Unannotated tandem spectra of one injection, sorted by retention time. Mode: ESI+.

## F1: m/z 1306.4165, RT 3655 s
{353.1273, 35%}
{431.1821, 28%}
{503.3412, 79%}
{516.9435, 28%}
{637.1523, 27%}
{728.3522, 36%}
{814.9064, 21%}
{893.1421, 28%}
{952.2294, 29%}
{977.8981, 23%}
{999.0457, 27%}
{1042.1639, 40%}
{1106.4335, 22%}
{1132.1434, 84%}
{1174.0234, 30%}
{1246.8684, 100%}
{1247.5726, 47%}
{1250.7065, 29%}
{1262.4199, 35%}
{1270.6293, 94%}
{1275.2300, 36%}
{1288.4941, 98%}

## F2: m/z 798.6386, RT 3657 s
{184.0168, 71%}
{656.6587, 8%}
{657.6470, 100%}
{738.6436, 8%}
{739.5992, 11%}
{754.6129, 4%}
{755.6449, 7%}

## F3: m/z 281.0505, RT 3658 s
{123.1125, 4%}
{125.1070, 5%}
{137.1802, 9%}
{140.9810, 3%}
{149.1089, 4%}
{165.1561, 6%}
{183.1942, 5%}
{206.2180, 6%}
{207.0661, 5%}
{219.2318, 4%}
{221.1602, 58%}
{223.2280, 13%}
{225.1107, 5%}
{235.2837, 18%}
{239.7475, 6%}
{244.1580, 4%}
{245.2687, 26%}
{246.2515, 6%}
{253.1848, 7%}
{263.2882, 100%}

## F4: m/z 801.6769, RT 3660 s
{183.9911, 100%}
{184.9914, 14%}
{185.9736, 5%}
{660.6238, 26%}
{742.6771, 3%}
{758.5787, 3%}
{782.7203, 4%}
{783.7051, 18%}

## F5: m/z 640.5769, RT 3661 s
{95.0855, 8%}
{126.9682, 4%}
{170.8644, 4%}
{184.0730, 10%}
{229.9215, 4%}
{283.2632, 96%}
{284.2666, 92%}
{285.2677, 22%}
{288.0461, 5%}
{311.2945, 79%}
{312.2978, 100%}
{313.3006, 31%}
{339.2501, 4%}
{370.1306, 4%}
{376.9162, 3%}
{387.7392, 4%}
{395.3113, 5%}
{487.8329, 4%}
{557.8044, 3%}
{617.2281, 4%}

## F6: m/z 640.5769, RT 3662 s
{263.2354, 3%}
{264.2483, 4%}
{283.2616, 28%}
{284.2527, 23%}
{285.2898, 5%}
{311.3035, 27%}
{312.2929, 33%}
{313.3452, 7%}
{337.3702, 16%}
{338.2910, 29%}
{339.2828, 20%}
{341.2992, 27%}
{342.2975, 54%}
{343.2979, 36%}
{367.3570, 3%}
{549.7045, 5%}
{577.6278, 4%}
{604.6501, 3%}
{605.6058, 100%}
{622.0023, 3%}
{622.7135, 13%}
{623.5831, 44%}

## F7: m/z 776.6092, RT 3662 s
{184.0339, 28%}
{385.3056, 7%}
{392.3012, 21%}
{635.6740, 19%}
{652.6646, 100%}
{758.6575, 5%}

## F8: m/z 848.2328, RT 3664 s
{184.0718, 7%}
{207.0071, 8%}
{237.0266, 100%}
{267.0127, 3%}
{311.0862, 17%}
{341.0317, 5%}
{355.0865, 16%}
{371.0795, 15%}
{385.1174, 7%}
{429.0639, 11%}
{445.1337, 14%}
{459.2035, 6%}
{503.1807, 3%}
{533.2222, 5%}
{707.6576, 8%}
{788.6653, 20%}
{789.6548, 9%}
{804.6519, 3%}

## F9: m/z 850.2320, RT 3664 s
{184.0266, 48%}
{206.9707, 12%}
{237.0340, 100%}
{238.0258, 38%}
{239.0307, 32%}
{311.0830, 13%}
{312.0601, 5%}
{313.1162, 6%}
{355.0668, 9%}
{357.0478, 8%}
{371.0724, 12%}
{373.1182, 8%}
{385.1577, 7%}
{429.0755, 8%}
{431.1630, 6%}
{445.2364, 6%}
{446.1845, 5%}
{447.1079, 13%}
{461.1615, 8%}
{708.6516, 16%}
{709.7681, 23%}
{790.7599, 10%}

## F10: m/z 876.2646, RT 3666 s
{183.9967, 36%}
{185.1050, 4%}
{237.0337, 4%}
{311.1793, 3%}
{371.1678, 3%}
{637.4491, 7%}
{638.4788, 5%}
{690.6421, 6%}
{692.6674, 11%}
{693.6876, 8%}
{733.7411, 8%}
{734.7035, 100%}
{735.7043, 32%}
{794.6393, 4%}
{798.6483, 4%}
{799.5452, 8%}
{815.7400, 6%}
{816.6790, 33%}
{817.7158, 16%}
{840.9243, 4%}
{857.7773, 18%}
{858.7576, 16%}

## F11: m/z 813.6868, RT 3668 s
{184.0846, 100%}
{184.9526, 10%}
{795.7607, 23%}
{796.7201, 13%}

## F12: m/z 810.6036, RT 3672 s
{184.0451, 19%}
{627.6266, 11%}
{669.6952, 4%}
{750.7412, 81%}
{751.5824, 100%}

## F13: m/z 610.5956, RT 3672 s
{149.0449, 3%}
{221.0842, 5%}
{262.2531, 100%}
{264.2686, 76%}
{266.2843, 4%}
{281.0511, 3%}
{283.2634, 5%}
{285.0097, 7%}
{299.0619, 4%}
{355.0698, 16%}
{593.5654, 4%}
{610.5917, 92%}

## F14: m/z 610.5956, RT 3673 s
{221.0196, 4%}
{262.2229, 100%}
{264.2250, 78%}
{264.9705, 3%}
{281.0425, 5%}
{283.2246, 3%}
{355.0502, 89%}
{356.0182, 13%}
{362.3224, 3%}
{366.3582, 5%}
{371.0979, 6%}
{577.1247, 4%}
{592.4995, 3%}
{593.5640, 18%}

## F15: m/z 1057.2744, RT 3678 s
{250.9744, 16%}
{267.0087, 35%}
{280.9951, 35%}
{282.0884, 22%}
{340.9496, 44%}
{342.0308, 15%}
{343.0124, 20%}
{355.0409, 100%}
{356.0692, 28%}
{357.0804, 33%}
{371.0293, 81%}
{372.1331, 35%}
{373.1010, 47%}
{429.1290, 48%}
{430.1952, 27%}
{431.0242, 21%}
{445.1780, 61%}
{446.1840, 27%}
{447.1261, 22%}
{503.2276, 16%}
{520.1206, 20%}
{1039.8595, 21%}

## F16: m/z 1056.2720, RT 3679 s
{251.0091, 8%}
{267.0383, 25%}
{281.0763, 52%}
{325.0245, 11%}
{326.9224, 4%}
{341.0652, 54%}
{355.0262, 100%}
{356.2587, 6%}
{371.0706, 90%}
{372.0556, 4%}
{428.4013, 3%}
{429.1484, 62%}
{445.1401, 88%}
{503.1637, 17%}
{505.1721, 4%}
{519.1959, 23%}
{593.5797, 4%}
{597.5332, 4%}
{994.6340, 3%}
{995.9839, 4%}
{1037.8777, 11%}
{1038.9808, 7%}

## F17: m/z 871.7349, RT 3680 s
{184.0824, 10%}
{588.4572, 4%}
{633.7732, 8%}
{667.8102, 4%}
{686.7352, 14%}
{688.0317, 4%}
{688.7020, 35%}
{689.7249, 11%}
{730.6034, 6%}
{731.7520, 13%}
{777.6958, 4%}
{784.7048, 4%}
{811.1575, 5%}
{811.8586, 14%}
{812.6061, 62%}
{813.6619, 100%}
{814.6704, 6%}
{828.6061, 16%}
{829.7191, 26%}
{835.9403, 7%}
{853.8721, 28%}
{854.8955, 12%}

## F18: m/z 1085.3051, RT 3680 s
{266.9978, 9%}
{281.0375, 11%}
{325.0562, 4%}
{340.9606, 18%}
{355.1274, 54%}
{356.0162, 5%}
{371.2172, 17%}
{415.2547, 5%}
{429.0816, 29%}
{445.1927, 12%}
{447.1100, 5%}
{503.1956, 32%}
{519.2107, 7%}
{577.2448, 12%}
{799.1484, 7%}
{1036.0615, 12%}
{1037.2538, 100%}
{1050.8451, 6%}
{1051.4510, 18%}
{1068.1030, 8%}

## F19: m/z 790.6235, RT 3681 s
{184.0341, 100%}
{185.0236, 33%}
{186.0296, 17%}
{605.6112, 37%}
{649.5388, 11%}
{747.6404, 8%}
{772.7496, 11%}

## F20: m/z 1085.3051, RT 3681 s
{250.8682, 17%}
{266.9328, 33%}
{281.0693, 22%}
{341.0468, 38%}
{355.0851, 88%}
{356.1105, 30%}
{371.0839, 82%}
{372.0870, 24%}
{445.2039, 45%}
{446.1867, 29%}
{505.2749, 22%}
{578.6378, 24%}
{747.6385, 30%}
{877.2487, 20%}
{878.3998, 25%}
{1012.8369, 17%}
{1025.6257, 31%}
{1027.1268, 27%}
{1052.7125, 18%}
{1066.8877, 100%}
{1067.9526, 52%}
{1068.6449, 21%}

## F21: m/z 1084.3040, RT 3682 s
{266.9760, 39%}
{281.0984, 45%}
{341.0465, 41%}
{355.0616, 97%}
{371.1021, 100%}
{429.0765, 69%}
{431.2653, 26%}
{445.1340, 58%}
{505.4803, 42%}
{507.3198, 30%}
{578.4698, 24%}
{627.4662, 24%}
{673.6471, 31%}
{706.4844, 25%}
{743.5898, 31%}
{771.6915, 38%}
{813.8381, 35%}
{876.6021, 25%}
{877.3176, 25%}
{1024.5890, 24%}
{1065.9120, 75%}
{1066.9355, 98%}

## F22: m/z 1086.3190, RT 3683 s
{281.0401, 16%}
{282.0215, 6%}
{341.0442, 5%}
{343.0516, 6%}
{355.1278, 35%}
{356.0965, 23%}
{357.1120, 8%}
{429.1730, 18%}
{430.0818, 9%}
{431.2294, 9%}
{445.2903, 8%}
{446.2058, 5%}
{447.1927, 8%}
{503.2286, 20%}
{504.2799, 21%}
{505.1919, 13%}
{576.8010, 7%}
{579.3068, 4%}
{1023.4019, 9%}
{1037.8572, 13%}
{1039.2605, 100%}
{1053.4033, 23%}

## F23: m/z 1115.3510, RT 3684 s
{250.9438, 9%}
{267.0214, 7%}
{267.9925, 8%}
{281.1573, 36%}
{282.0931, 8%}
{341.1470, 12%}
{355.1006, 100%}
{356.1040, 21%}
{357.1534, 39%}
{429.0739, 25%}
{430.0036, 21%}
{431.1553, 25%}
{445.0931, 14%}
{503.2095, 51%}
{504.2007, 17%}
{505.1437, 33%}
{577.1200, 9%}
{579.3658, 9%}
{799.3003, 7%}
{1038.8376, 28%}
{1039.4497, 46%}
{1053.3964, 26%}

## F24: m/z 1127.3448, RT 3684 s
{249.0326, 7%}
{340.9592, 8%}
{355.1085, 23%}
{429.0161, 6%}
{443.2296, 6%}
{458.8650, 5%}
{478.3474, 10%}
{496.2694, 15%}
{498.4420, 100%}
{503.2606, 3%}
{506.0869, 11%}
{523.1970, 9%}
{577.4142, 7%}
{741.2595, 4%}
{824.5880, 6%}
{855.8439, 6%}
{882.0018, 10%}
{888.8573, 17%}
{890.0571, 8%}
{1070.0150, 4%}
{1092.7888, 5%}
{1110.1904, 7%}

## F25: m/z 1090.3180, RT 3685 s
{281.0148, 9%}
{282.1801, 4%}
{283.0556, 6%}
{284.1212, 4%}
{343.0355, 8%}
{355.0644, 20%}
{356.1283, 13%}
{357.1053, 15%}
{358.1414, 5%}
{358.9790, 7%}
{429.0880, 6%}
{430.1624, 5%}
{431.0847, 12%}
{433.2398, 4%}
{503.1203, 9%}
{504.2260, 11%}
{505.1815, 6%}
{506.3026, 10%}
{1025.2622, 4%}
{1040.0955, 20%}
{1041.2731, 100%}
{1055.4329, 22%}

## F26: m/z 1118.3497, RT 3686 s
{281.0689, 48%}
{283.0667, 27%}
{343.1045, 16%}
{355.1971, 67%}
{356.1114, 38%}
{357.0539, 89%}
{373.0623, 18%}
{429.1971, 40%}
{430.3180, 33%}
{431.1752, 37%}
{432.2192, 17%}
{503.2157, 28%}
{504.2159, 23%}
{505.1380, 28%}
{506.2707, 30%}
{581.2181, 15%}
{614.7449, 17%}
{632.8484, 28%}
{956.7810, 17%}
{1040.3735, 28%}
{1041.3557, 100%}
{1055.2395, 59%}

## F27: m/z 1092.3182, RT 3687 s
{282.0132, 6%}
{283.0337, 11%}
{357.1100, 16%}
{358.1241, 11%}
{374.1516, 6%}
{431.1247, 12%}
{432.1340, 7%}
{433.1873, 10%}
{504.0999, 5%}
{506.2047, 7%}
{596.8260, 7%}
{657.0529, 6%}
{818.4055, 7%}
{911.0167, 7%}
{946.8900, 7%}
{953.8219, 6%}
{1027.2302, 10%}
{1041.6334, 8%}
{1042.7192, 40%}
{1043.3683, 100%}
{1057.1562, 48%}
{1075.2468, 7%}

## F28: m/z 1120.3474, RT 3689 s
{266.9629, 21%}
{283.0993, 45%}
{342.1287, 22%}
{356.0944, 39%}
{357.1317, 79%}
{358.2360, 30%}
{359.0705, 54%}
{360.0533, 26%}
{430.3002, 31%}
{431.1901, 37%}
{432.2569, 36%}
{433.0606, 46%}
{448.9424, 28%}
{505.1747, 34%}
{506.1003, 36%}
{507.1511, 29%}
{615.7299, 63%}
{633.5577, 78%}
{957.9681, 33%}
{1042.1014, 26%}
{1043.1566, 100%}
{1057.3499, 70%}

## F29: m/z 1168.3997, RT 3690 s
{564.0350, 15%}
{585.3527, 17%}
{639.3305, 16%}
{718.6185, 17%}
{727.5498, 15%}
{773.3865, 22%}
{777.5303, 17%}
{807.7938, 20%}
{880.4628, 14%}
{883.1167, 27%}
{900.5653, 16%}
{908.8608, 22%}
{996.1741, 41%}
{1012.8408, 25%}
{1068.8293, 23%}
{1103.4008, 17%}
{1107.4371, 35%}
{1108.2797, 14%}
{1133.4546, 23%}
{1136.9159, 14%}
{1150.1182, 100%}
{1151.2657, 24%}

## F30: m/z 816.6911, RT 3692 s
{124.9995, 4%}
{184.0729, 100%}
{185.0766, 28%}
{186.0773, 19%}

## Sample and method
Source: Mus musculus
Mass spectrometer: LTQ Orbitrap Velos Pro
Sample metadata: method: lipidomics LC-MS/MS positive mode, LTQ Orbitrap Velos Pro; time: 7 days; material: lung
Project: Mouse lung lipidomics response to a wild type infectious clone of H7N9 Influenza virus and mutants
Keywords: omics, lipidomics, H7N9
Accession: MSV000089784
